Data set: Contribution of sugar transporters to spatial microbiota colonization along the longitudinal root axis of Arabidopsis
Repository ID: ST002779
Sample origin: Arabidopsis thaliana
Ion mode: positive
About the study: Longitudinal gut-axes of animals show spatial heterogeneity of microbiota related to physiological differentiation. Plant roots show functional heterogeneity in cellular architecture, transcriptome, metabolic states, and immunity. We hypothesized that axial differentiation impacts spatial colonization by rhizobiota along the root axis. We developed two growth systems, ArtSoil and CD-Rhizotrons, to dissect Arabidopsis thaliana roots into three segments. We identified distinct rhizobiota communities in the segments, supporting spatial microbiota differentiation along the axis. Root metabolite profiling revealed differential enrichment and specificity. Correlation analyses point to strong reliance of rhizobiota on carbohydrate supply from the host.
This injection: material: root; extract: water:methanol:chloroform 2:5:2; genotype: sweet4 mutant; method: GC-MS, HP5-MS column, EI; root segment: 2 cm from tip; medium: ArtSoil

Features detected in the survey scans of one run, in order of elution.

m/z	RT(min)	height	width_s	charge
165.0	12.92	2.9e3	2	-
288.1	12.92	2.1e3	1	-
244.1	12.92	1.6e3	2	-
275.1	12.92	7.9e3	2	1
272.1	12.92	1.7e3	2	-
171.0	12.92	2.1e3	2	-
245.0	12.92	1.6e3	2	-
231.1	12.96	5.3e3	2	-
83.0	12.96	3.7e3	2	-
111.1	12.96	2.3e3	2	-
124.0	12.96	1.5e3	2	-
305.1	12.96	4.5e3	2	-
123.1	12.96	3.6e3	2	-
98.0	12.96	2.9e3	2	-
204.0	12.96	2.7e3	3	-
102.0	12.96	2.6e3	3	-
81.0	12.96	2.5e3	3	-
109.0	12.96	2.3e3	2	-
348.1	12.96	2.1e3	2	-
220.0	12.96	1.5e3	2	-
258.1	12.96	1.4e3	3	-
125.1	12.96	1.4e3	2	-
84.1	12.96	6.8e3	2	-
161.0	12.96	5.9e3	2	-
99.1	12.96	4.5e3	2	-
137.1	12.96	3.5e3	2	-
96.0	12.96	3.2e3	2	-
89.0	12.96	3.0e3	5	-
274.1	12.96	2.9e3	2	-
180.1	12.96	2.6e3	2	-
82.0	12.96	2.6e3	2	-
394.1	12.96	2.3e3	2	1
306.1	12.96	2.3e3	2	-
234.0	12.96	2.1e3	2	-
151.1	12.96	2.1e3	2	-
162.0	12.96	1.7e3	2	-
333.0	12.96	1.7e3	2	-
163.0	12.96	1.5e3	2	-
138.0	12.96	1.5e3	2	-
292.1	12.96	1.5e3	2	-
156.1	12.97	4.8e3	2	-
293.1	12.97	3.3e3	2	-
233.1	12.97	2.8e3	2	-
66.9	12.97	2.8e3	4	-
179.1	12.97	2.7e3	2	-
95.0	12.97	2.4e3	2	-
466.2	12.97	2.3e3	2	1
193.0	12.97	1.5e3	2	-
230.1	12.97	2.2e3	2	-
232.1	12.97	2.8e3	2	-
245.0	12.97	2.2e3	2	-
259.0	12.98	2.1e3	3	-
257.0	12.98	1.4e3	3	-
345.1	12.99	3.2e3	2	-
255.0	12.99	3.1e3	2	-
346.0	12.99	1.4e3	2	-
307.1	13.00	3.0e3	2	-
319.1	13.01	2.2e3	2	-
114.1	13.01	6.5e3	2	-
113.1	13.02	7.5e3	2	-
86.0	13.02	3.5e3	2	-
84.1	13.02	3.2e3	2	-
98.0	13.02	2.1e3	2	-
267.0	13.02	1.9e3	2	-
138.9	13.02	1.5e3	2	-
272.1	13.02	1.7e3	2	-
189.0	13.03	7.1e3	2	-
143.0	13.03	4.0e3	1	-
192.0	13.03	2.2e3	2	-
190.0	13.03	1.9e3	2	-
142.0	13.03	1.8e3	2	-
171.0	13.03	1.8e3	2	-
244.1	13.03	1.3e3	3	-
333.1	13.04	1.2e4	1	1
191.1	13.04	8.7e3	2	-
129.0	13.04	8.5e3	2	-
243.1	13.04	3.3e3	3	-
161.0	13.04	2.3e3	2	1
261.1	13.04	1.5e3	2	-
260.1	13.05	4.0e3	2	-
70.0	13.06	3.5e3	4	-
157.0	13.06	2.1e3	4	-
242.2	13.06	8.2e3	2	-
296.0	13.07	1.3e3	2	-
221.1	13.07	8.9e3	2	1
207.0	13.07	5.1e3	2	-
281.0	13.07	3.1e3	2	1
369.1	13.07	2.0e3	1	1
208.0	13.07	1.4e3	3	-
295.0	13.07	3.1e3	2	-
341.0	13.07	1.7e3	1	1
319.1	13.08	2.8e3	1	1
173.0	13.09	1.8e3	2	-
66.9	13.11	2.6e3	15	-
197.1	13.13	2.5e3	3	-
285.2	13.17	1.6e3	2	1
416.2	13.18	2.2e3	2	1
430.2	13.19	1.9e3	1	-
299.0	13.22	3.0e3	2	1
331.1	13.25	2.4e3	2	-
